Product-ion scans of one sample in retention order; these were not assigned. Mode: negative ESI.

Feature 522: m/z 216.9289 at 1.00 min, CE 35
78.9587[89]
96.9218[3]
96.9692[100]
198.9175[6]

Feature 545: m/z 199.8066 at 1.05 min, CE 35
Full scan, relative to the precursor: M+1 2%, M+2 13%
162.8386[100]
164.8354[92]
199.8043[50]

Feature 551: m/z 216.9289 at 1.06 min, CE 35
78.9587[86]
96.9692[100]
181.0713[2]
198.9175[6]

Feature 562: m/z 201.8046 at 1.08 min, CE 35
164.8354[100]
166.8323[31]
201.8012[33]

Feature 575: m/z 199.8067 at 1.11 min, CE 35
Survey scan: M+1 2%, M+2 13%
162.8386[100]
164.8354[91]
199.8043[49]

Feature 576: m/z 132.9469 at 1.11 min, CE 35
78.9587[100]
96.9692[96]

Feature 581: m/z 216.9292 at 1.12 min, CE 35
78.9587[88]
96.9217[3]
96.9692[100]
198.9174[6]

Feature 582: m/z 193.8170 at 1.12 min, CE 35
158.8461[100]
193.8148[27]

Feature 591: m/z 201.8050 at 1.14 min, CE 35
164.8354[100]
166.8324[31]
201.8013[36]

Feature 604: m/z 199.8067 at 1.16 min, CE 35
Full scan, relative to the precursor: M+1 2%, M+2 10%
162.8386[100]
164.8354[93]
199.8043[48]

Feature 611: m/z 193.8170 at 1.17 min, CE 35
158.8464[100]
178.2966[2]
193.8152[23]

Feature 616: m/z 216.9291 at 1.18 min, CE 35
78.9587[89]
96.9217[3]
96.9691[100]
116.9281[4]
125.8727[3]
126.8732[2]
198.9174[6]
199.8502[4]

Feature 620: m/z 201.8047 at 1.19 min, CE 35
164.8353[100]
166.8323[31]
201.8012[33]

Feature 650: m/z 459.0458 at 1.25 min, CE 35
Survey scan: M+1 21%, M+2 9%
99.9253[2]
116.9280[100]

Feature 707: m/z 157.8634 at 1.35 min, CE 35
57.9753[3]
58.0295[2]
122.8938[25]
125.8728[100]
137.8431[2]
137.8492[2]
157.8626[38]

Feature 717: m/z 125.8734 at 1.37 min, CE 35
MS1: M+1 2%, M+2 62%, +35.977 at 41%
78.9587[8]
125.8727[100]

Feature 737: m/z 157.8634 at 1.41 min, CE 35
58.0295[2]
113.0604[3]
122.8936[21]
125.8727[100]
157.8625[40]

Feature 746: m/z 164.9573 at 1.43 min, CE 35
78.9587[100]
96.9692[89]
108.9371[2]
120.9074[3]
136.9319[5]

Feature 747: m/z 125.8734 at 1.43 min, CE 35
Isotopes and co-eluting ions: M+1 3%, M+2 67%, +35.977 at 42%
78.9584[6]
80.0659[6]
102.1318[6]
104.8925[6]
125.8727[100]

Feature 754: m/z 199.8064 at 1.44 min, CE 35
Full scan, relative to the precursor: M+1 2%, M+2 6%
78.9587[2]
93.9088[6]
109.9035[5]
137.8984[3]
162.8384[100]
164.8353[94]
199.8042[45]

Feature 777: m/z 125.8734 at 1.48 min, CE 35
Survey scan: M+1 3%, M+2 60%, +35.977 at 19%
54.0344[5]
120.1113[6]
125.8728[100]

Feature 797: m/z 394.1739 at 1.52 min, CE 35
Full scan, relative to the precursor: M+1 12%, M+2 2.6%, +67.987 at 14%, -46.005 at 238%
101.9408[12]
135.9017[5]
145.9305[16]
179.0487[55]
181.0645[21]
197.0593[17]
225.0540[100]
258.1720[4]
302.1619[7]
304.1771[4]

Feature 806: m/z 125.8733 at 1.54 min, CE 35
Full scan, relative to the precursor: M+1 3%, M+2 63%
50.9284[6]
56.0851[5]
57.0723[5]
61.9605[5]
70.9500[6]
82.0294[6]
103.0290[5]
125.8727[100]

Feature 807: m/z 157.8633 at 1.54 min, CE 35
86.0242[2]
89.0240[2]
113.0605[4]
122.8937[25]
125.8727[100]
157.8624[40]

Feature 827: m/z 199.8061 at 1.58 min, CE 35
93.9089[10]
109.9034[8]
114.9512[2]
137.8985[4]
162.8386[100]
164.8356[97]
199.8044[50]

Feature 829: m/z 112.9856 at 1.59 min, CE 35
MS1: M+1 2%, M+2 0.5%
68.9953[100]
112.9852[3]

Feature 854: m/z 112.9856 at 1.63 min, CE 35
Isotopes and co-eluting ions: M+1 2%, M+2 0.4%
68.9954[100]
112.9852[3]

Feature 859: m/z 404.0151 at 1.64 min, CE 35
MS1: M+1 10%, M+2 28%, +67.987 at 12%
78.9587[82]
96.9692[31]
134.0468[20]
138.9796[2]
150.9797[5]
192.9902[2]
211.0004[6]
346.0549[100]
368.0363[6]
404.0133[14]

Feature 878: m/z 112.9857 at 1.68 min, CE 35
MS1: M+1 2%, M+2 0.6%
68.9955[100]
112.9853[3]

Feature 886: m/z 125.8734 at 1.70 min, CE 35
53.9396[4]
79.0432[4]
96.0782[3]
125.8728[100]

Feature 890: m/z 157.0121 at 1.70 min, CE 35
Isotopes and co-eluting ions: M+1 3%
78.9587[3]
89.0240[100]
96.9692[2]

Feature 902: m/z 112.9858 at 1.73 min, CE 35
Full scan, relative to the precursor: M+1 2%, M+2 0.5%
68.9954[100]
112.9851[3]

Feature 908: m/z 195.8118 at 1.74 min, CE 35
78.9587[2]
113.0210[3]
160.8416[100]
195.8104[23]

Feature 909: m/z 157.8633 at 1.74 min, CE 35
89.0240[100]
90.0273[18]
122.8937[27]
125.8727[97]
157.8625[35]

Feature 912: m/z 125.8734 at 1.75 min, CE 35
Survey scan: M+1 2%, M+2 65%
111.9311[4]
125.8728[100]

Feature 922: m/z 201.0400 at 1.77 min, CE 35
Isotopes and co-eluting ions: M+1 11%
88.9877[5]
89.0241[100]
110.9696[8]
116.9282[3]
164.8357[14]
166.8325[4]

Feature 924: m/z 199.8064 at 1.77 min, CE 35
59.0135[3]
93.9089[10]
99.9256[4]
109.9036[7]
114.9513[3]
115.9514[3]
137.8986[5]
162.8389[100]
164.8358[91]
199.8047[49]

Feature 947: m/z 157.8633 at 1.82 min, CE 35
58.0295[3]
59.0134[3]
73.0555[2]
88.1036[3]
89.0241[40]
90.0275[4]
101.1073[2]
122.8938[25]
125.8729[100]
157.8627[41]

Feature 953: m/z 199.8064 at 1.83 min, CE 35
93.9089[11]
109.9034[11]
110.9104[2]
114.9513[3]
137.8985[7]
162.8386[100]
164.8356[91]
199.8044[50]

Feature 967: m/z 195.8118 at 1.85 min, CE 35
89.0210[2]
113.0210[3]
114.0271[2]
160.8416[100]
195.8105[24]

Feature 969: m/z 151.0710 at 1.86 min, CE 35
58.9779[2]
86.0511[34]
88.0667[100]
106.0773[86]
109.0405[4]
133.1410[2]
151.0705[32]

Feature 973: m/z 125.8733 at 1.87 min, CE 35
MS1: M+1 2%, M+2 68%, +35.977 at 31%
72.9885[9]
80.9477[10]
101.9314[10]
125.8727[100]

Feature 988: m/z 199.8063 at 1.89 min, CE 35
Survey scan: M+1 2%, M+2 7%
93.9088[16]
109.9033[9]
110.9104[3]
114.9510[4]
115.9510[3]
125.8727[2]
137.8983[7]
162.8385[100]
164.8354[86]
199.8044[43]

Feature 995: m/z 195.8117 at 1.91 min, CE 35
89.0212[4]
113.0211[5]
114.0274[3]
160.8418[100]
195.8106[23]

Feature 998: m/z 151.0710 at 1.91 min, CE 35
62.0139[3]
86.0510[36]
88.0666[100]
88.9874[3]
106.0771[87]
107.0499[4]
109.0403[4]
151.0702[36]

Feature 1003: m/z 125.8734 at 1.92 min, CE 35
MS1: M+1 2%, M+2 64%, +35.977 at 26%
102.9313[12]
109.9583[9]
125.8730[100]

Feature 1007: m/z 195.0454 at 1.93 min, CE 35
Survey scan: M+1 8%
88.0147[7]
88.0481[7]
89.0210[15]
104.9287[10]
112.0148[8]
113.0210[23]
114.0272[15]
132.9349[5]
160.8418[100]
195.0446[5]

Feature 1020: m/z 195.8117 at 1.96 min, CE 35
88.0147[2]
88.0480[3]
89.0209[5]
112.0146[3]
113.0209[8]
114.0271[5]
158.8463[2]
160.8415[100]
195.8105[23]

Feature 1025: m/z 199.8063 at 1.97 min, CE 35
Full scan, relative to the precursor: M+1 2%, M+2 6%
93.9091[11]
109.9034[11]
110.9106[3]
114.9514[5]
115.9509[2]
137.8987[7]
143.9460[3]
162.8388[100]
164.8358[93]
199.8047[59]

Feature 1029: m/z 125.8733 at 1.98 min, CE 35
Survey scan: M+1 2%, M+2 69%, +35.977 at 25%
58.9489[13]
65.0575[11]
77.0194[13]
125.8727[100]

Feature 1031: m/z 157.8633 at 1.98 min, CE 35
89.0241[4]
93.9858[3]
113.0604[3]
114.0552[3]
122.8937[24]
125.8727[100]
157.8625[39]

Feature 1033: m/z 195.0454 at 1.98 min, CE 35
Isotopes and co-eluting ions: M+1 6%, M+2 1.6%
87.0418[11]
88.0148[31]
88.0481[35]
89.0211[67]
89.0544[15]
112.0148[39]
113.0210[100]
114.0273[72]
160.8418[27]
195.0444[21]

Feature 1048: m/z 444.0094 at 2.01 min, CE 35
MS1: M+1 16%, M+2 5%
133.9969[58]
149.9919[15]
159.9761[100]
176.0375[18]
178.0531[80]
203.9657[64]
204.9735[32]
222.0428[28]
266.0324[79]
292.0118[39]

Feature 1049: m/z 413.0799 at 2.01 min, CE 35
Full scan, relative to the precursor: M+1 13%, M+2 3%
88.0147[5]
88.0480[6]
89.0210[10]
89.0542[3]
112.0147[13]
113.0209[35]
114.0271[28]
132.0378[3]
195.0443[100]
413.0790[2]

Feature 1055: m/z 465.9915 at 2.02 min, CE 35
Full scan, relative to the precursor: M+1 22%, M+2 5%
133.9971[9]
159.9764[14]
176.9790[8]
177.0456[7]
221.0351[100]
221.9764[12]
261.9688[10]
288.0145[28]
332.0044[41]
375.9939[16]

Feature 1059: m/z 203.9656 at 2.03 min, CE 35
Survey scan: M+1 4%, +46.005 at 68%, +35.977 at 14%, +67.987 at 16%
89.9406[46]
103.9865[9]
115.9865[33]
127.9197[18]
131.9812[8]
133.9970[51]
149.9919[100]
153.8541[7]
159.9765[35]
168.0024[23]

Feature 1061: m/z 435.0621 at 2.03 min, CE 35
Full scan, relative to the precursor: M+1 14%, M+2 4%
88.0480[6]
89.0210[15]
112.0147[15]
113.0209[36]
114.0272[31]
195.0444[100]
256.9717[5]
328.9900[7]
329.0371[8]
435.0606[21]

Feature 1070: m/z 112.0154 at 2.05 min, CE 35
67.0185[31]
67.0204[8]
68.0137[10]
68.0249[17]
112.0146[100]

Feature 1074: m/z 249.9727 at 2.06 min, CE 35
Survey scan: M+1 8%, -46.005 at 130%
89.9406[36]
115.9863[24]
118.0023[13]
127.9198[21]
133.9970[100]
149.9918[68]
159.9762[69]
168.0023[13]
192.8281[6]
203.9660[12]

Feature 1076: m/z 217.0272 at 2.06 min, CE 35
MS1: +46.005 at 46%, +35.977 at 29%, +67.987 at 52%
89.0210[100]
109.9968[7]
116.9280[14]
127.0008[7]
128.0072[25]
128.9948[11]
129.0134[40]
154.0195[7]
155.0260[8]
199.8504[12]

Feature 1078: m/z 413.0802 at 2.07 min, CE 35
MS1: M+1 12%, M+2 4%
88.0148[5]
88.0481[5]
89.0211[10]
89.0543[2]
112.0147[12]
113.0210[35]
114.0272[28]
132.0378[3]
195.0444[100]
413.0788[2]

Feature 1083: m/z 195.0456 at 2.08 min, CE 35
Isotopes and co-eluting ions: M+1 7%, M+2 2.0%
87.0418[11]
88.0148[31]
88.0481[31]
89.0210[68]
89.0543[16]
90.0273[12]
112.0148[39]
113.0210[100]
114.0272[71]
195.0445[21]

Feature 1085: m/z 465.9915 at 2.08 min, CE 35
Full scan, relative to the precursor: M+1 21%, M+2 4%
133.9971[10]
159.9762[13]
176.9789[8]
177.0454[7]
221.0350[100]
221.9763[11]
261.9687[10]
288.0144[34]
332.0043[40]
375.9937[17]

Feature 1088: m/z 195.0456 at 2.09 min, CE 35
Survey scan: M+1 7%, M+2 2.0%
88.0147[19]
88.0480[16]
89.0181[19]
89.0210[43]
89.0513[28]
90.0243[40]
113.0180[35]
113.0214[13]
114.0243[100]
115.0305[75]

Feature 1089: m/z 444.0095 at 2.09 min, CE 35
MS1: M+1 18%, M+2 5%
133.9972[54]
149.9921[17]
159.9764[100]
176.0378[17]
178.0535[78]
203.9660[66]
204.9738[33]
222.0432[30]
266.0328[75]
292.0121[39]

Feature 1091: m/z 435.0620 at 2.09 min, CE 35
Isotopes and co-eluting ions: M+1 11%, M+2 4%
88.0480[5]
89.0210[16]
112.0147[12]
113.0209[34]
114.0272[31]
195.0444[100]
223.0134[5]
328.9900[7]
329.0371[7]
435.0608[20]

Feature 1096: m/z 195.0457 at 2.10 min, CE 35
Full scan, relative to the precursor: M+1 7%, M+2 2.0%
78.9588[40]
88.0147[39]
88.0480[49]
89.0210[80]
91.0253[44]
112.0147[37]
113.0209[100]
114.0272[68]
115.0251[73]
116.0315[58]

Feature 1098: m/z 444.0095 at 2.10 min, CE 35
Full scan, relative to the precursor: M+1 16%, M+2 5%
133.9969[38]
159.9761[74]
160.9839[73]
178.0532[46]
179.0562[38]
203.9657[44]
204.9732[37]
232.9686[100]
267.0355[67]
293.0146[32]

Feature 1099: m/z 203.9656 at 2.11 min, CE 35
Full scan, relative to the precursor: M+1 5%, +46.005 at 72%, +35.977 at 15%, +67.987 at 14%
89.9405[58]
103.9196[8]
115.9864[39]
127.9198[19]
131.9814[9]
133.9968[67]
149.9918[100]
159.9760[39]
168.0021[24]
182.0581[8]

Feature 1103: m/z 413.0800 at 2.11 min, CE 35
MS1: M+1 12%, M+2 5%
88.0147[6]
88.0480[7]
89.0210[12]
89.0542[3]
112.0147[14]
113.0209[38]
114.0271[29]
132.0378[3]
195.0443[100]
413.0786[3]

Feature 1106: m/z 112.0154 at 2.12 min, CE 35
67.0187[18]
68.0251[16]
76.9141[11]
77.9897[12]
78.0066[11]
112.0147[100]

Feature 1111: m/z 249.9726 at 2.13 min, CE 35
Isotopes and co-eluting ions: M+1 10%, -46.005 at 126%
58.0737[10]
89.9407[26]
115.9863[18]
127.9198[18]
131.9812[15]
133.9970[100]
149.9918[73]
159.9762[62]
168.0022[14]
203.9662[17]

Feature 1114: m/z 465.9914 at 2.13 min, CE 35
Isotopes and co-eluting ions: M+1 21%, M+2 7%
133.9968[10]
159.9763[12]
176.9790[8]
204.9735[8]
221.0351[100]
221.9764[11]
261.9690[11]
288.0147[32]
332.0050[48]
375.9945[17]

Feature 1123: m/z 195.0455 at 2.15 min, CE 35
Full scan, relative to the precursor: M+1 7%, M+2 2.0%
88.0148[31]
88.0481[32]
89.0211[65]
89.0543[15]
90.0273[11]
112.0148[38]
113.0210[100]
114.0273[72]
160.8418[11]
195.0445[21]

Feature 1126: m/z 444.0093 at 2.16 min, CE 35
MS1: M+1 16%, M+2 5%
133.9969[64]
159.9761[100]
160.9840[20]
176.0372[14]
178.0533[83]
203.9657[69]
204.9735[36]
222.0428[31]
266.0326[89]
292.0121[38]

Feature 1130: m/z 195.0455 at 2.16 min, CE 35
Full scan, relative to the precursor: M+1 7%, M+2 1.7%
88.0149[3]
89.0211[7]
89.0515[4]
90.0245[5]
113.0181[4]
113.0214[3]
114.0244[13]
115.0307[13]
158.8464[3]
160.8418[100]

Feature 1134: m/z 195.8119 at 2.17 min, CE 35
60.0532[12]
88.0149[31]
88.0482[31]
89.0212[72]
89.0545[16]
112.0149[40]
113.0211[94]
114.0274[66]
160.8419[100]
195.8107[25]

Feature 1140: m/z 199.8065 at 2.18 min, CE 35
93.9089[9]
99.9254[3]
109.9034[10]
110.9106[4]
114.9512[6]
115.9513[4]
137.8987[6]
162.8388[100]
164.8358[85]
199.8047[43]

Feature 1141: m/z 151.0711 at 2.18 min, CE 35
86.0509[33]
86.9404[3]
88.0666[100]
88.9877[3]
89.0211[3]
106.0771[96]
107.0503[4]
110.8743[2]
123.0563[3]
151.0702[34]

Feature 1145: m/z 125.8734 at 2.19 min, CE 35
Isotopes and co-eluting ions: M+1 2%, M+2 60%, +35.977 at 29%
58.9674[11]
106.1251[11]
125.8726[100]

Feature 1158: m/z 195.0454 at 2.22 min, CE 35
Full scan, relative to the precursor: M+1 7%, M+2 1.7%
88.0146[31]
88.0479[31]
89.0209[64]
89.0542[16]
90.0271[13]
112.0145[39]
113.0208[100]
114.0270[70]
160.8414[64]
195.0441[20]

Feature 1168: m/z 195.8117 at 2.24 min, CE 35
87.0418[4]
88.0148[10]
88.0481[10]
89.0211[22]
89.0544[5]
112.0148[13]
113.0210[31]
114.0273[21]
160.8418[100]
195.8106[23]

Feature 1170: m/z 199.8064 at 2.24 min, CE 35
93.9089[14]
109.9034[11]
110.9105[6]
114.9512[7]
115.9511[5]
137.8985[8]
143.9460[3]
162.8388[100]
164.8358[97]
199.8047[52]

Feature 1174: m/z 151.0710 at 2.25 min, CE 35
59.9895[3]
82.0292[3]
86.0509[32]
88.0666[100]
99.0432[2]
106.0771[96]
107.0499[3]
109.0405[2]
151.0701[37]

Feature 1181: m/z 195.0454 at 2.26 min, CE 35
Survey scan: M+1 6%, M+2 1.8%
87.0417[11]
88.0147[31]
88.0480[35]
89.0210[65]
89.0543[14]
112.0147[35]
113.0210[100]
114.0272[71]
160.8418[75]
195.0444[19]

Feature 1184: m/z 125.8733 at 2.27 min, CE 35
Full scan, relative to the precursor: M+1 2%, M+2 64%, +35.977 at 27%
64.0189[16]
125.8727[100]

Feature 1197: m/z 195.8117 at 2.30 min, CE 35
87.0418[3]
88.0147[6]
88.0480[6]
89.0210[15]
90.0273[3]
112.0147[9]
113.0209[22]
114.0272[15]
160.8417[100]
195.8106[24]

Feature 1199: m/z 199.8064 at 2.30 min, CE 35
93.9087[16]
109.9032[14]
110.9102[6]
114.9510[7]
115.9509[7]
137.8983[7]
142.9459[5]
162.8384[100]
164.8354[99]
199.8042[44]

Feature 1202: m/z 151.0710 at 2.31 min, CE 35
82.0292[4]
86.0509[39]
88.0665[99]
88.9876[4]
106.0771[100]
107.0501[3]
108.0200[6]
109.0403[4]
151.0701[41]

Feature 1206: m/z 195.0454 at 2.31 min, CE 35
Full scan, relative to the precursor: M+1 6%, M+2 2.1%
88.0147[28]
88.0480[30]
89.0210[63]
89.0543[15]
104.9287[14]
112.0147[35]
113.0210[96]
114.0272[68]
160.8418[100]
195.0446[19]

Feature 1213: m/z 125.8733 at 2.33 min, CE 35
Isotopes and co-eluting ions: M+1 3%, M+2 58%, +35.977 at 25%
58.7766[13]
61.2462[12]
64.2485[13]
89.3738[13]
120.2182[13]
125.8727[100]

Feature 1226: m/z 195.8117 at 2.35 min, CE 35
88.0148[5]
88.0481[6]
89.0211[12]
90.0274[3]
112.0149[6]
113.0210[17]
114.0273[11]
128.0351[5]
160.8418[100]
195.8106[25]

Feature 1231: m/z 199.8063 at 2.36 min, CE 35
93.9087[17]
109.9033[15]
110.9104[5]
114.9511[8]
115.9510[6]
137.8983[10]
143.9460[4]
162.8384[95]
164.8353[100]
199.8044[52]

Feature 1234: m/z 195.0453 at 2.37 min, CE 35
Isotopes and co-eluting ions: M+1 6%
88.0147[21]
88.0480[23]
89.0210[49]
89.0542[10]
104.9287[13]
112.0147[27]
113.0210[76]
114.0272[49]
160.8418[100]
195.0444[12]

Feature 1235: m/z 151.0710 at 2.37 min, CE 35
81.8701[3]
86.0510[34]
88.0667[100]
88.9878[3]
106.0772[89]
108.0200[20]
109.0403[5]
123.0562[3]
133.0597[4]
151.0703[39]

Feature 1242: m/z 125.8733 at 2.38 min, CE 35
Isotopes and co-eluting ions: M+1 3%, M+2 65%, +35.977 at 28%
64.0189[16]
86.9664[10]
117.0871[12]
125.8727[100]

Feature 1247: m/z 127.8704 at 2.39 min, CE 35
68.9980[23]
82.0295[66]
84.0451[63]
127.8698[100]

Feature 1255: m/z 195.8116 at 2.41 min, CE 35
88.0146[4]
88.0479[5]
89.0209[11]
112.0145[5]
113.0208[13]
114.0270[9]
128.0347[30]
158.8462[2]
160.8414[100]
195.8102[27]

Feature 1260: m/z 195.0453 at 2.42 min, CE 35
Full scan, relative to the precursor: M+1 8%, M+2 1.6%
88.0148[17]
88.0480[17]
89.0210[37]
89.0543[10]
104.9287[13]
112.0147[24]
113.0210[51]
114.0272[36]
160.8418[100]
195.0445[13]

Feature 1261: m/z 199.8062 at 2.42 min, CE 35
93.9089[19]
109.9035[14]
110.9104[5]
114.9512[9]
115.9513[7]
137.8986[9]
143.9462[4]
162.8388[99]
164.8358[100]
199.8046[53]

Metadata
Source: Homo sapiens
Acquired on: Thermo Orbitrap Fusion Lumos Tribrid
Study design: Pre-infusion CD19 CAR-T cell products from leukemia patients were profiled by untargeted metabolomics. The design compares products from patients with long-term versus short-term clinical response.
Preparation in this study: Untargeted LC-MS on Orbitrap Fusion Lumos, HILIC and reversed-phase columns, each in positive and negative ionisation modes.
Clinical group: leukemia
Material: pre-infusion CD19 CAR-T cells
Method: reversed-phase negative mode
Run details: sample source: CAR-T cells
Title: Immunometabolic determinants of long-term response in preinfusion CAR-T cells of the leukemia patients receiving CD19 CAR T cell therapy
